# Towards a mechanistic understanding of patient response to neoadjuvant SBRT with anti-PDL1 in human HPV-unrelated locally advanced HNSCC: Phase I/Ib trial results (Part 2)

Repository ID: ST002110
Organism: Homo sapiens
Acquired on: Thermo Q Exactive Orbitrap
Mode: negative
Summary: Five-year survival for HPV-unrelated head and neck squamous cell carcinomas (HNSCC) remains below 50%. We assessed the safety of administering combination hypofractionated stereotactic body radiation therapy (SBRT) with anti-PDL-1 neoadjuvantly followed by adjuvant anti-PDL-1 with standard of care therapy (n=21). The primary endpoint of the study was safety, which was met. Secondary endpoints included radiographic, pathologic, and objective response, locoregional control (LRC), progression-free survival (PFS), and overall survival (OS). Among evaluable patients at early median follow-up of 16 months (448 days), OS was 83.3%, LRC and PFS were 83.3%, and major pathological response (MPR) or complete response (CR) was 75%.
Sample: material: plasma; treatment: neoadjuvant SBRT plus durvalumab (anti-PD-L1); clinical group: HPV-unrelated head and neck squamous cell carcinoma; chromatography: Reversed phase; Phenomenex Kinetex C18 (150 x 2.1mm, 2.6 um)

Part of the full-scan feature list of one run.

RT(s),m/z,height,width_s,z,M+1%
3,142.019,4.1e3,4,-,-
4,80.000,5.5e4,10,-,-
4,144.044,4.6e3,4,-,-
5,118.925,2.7e4,4,-,-
5,162.019,3.8e3,5,-,-
5,129.017,5.8e3,4,-,-
5,123.008,4.7e3,3,-,-
6,239.077,5.0e3,4,-,-
6,192.958,3.6e3,4,-,-
6,303.952,6.2e3,26,-,-
7,180.859,4.5e3,6,-,-
7,102.008,4.3e3,6,-,-
7,189.006,4.2e3,5,-,-
8,102.001,4.5e3,7,-,-
8,260.902,3.6e3,5,-,-
9,131.035,1.3e4,5,-,-
9,145.941,7.4e3,7,-,-
9,126.934,4.2e3,8,-,-
9,197.807,5.6e4,3,-,-
9,199.804,2.4e4,3,-,-
9,160.953,2.4e4,25,-,-
9,232.975,1.1e4,18,-,-
9,207.967,6.1e3,16,-,-
9,203.946,5.8e3,7,-,-
9,213.149,5.0e3,11,-,-
10,195.810,4.5e4,3,-,-
10,146.937,2.4e4,15,-,-
10,190.928,1.9e4,24,-,-
10,204.943,1.8e4,19,-,-
10,218.959,1.7e4,19,-,-
10,257.819,1.3e4,24,-,-
10,174.968,1.0e4,5,-,-
10,169.122,5.8e3,4,-,-
10,154.013,5.6e3,8,-,-
12,129.018,7.2e3,6,-,-
12,116.070,4.8e3,7,-,-
12,147.019,4.5e3,4,-,-
13,115.002,6.8e3,17,-,-
13,240.910,6.7e3,23,-,-
13,116.042,6.0e3,12,-,-
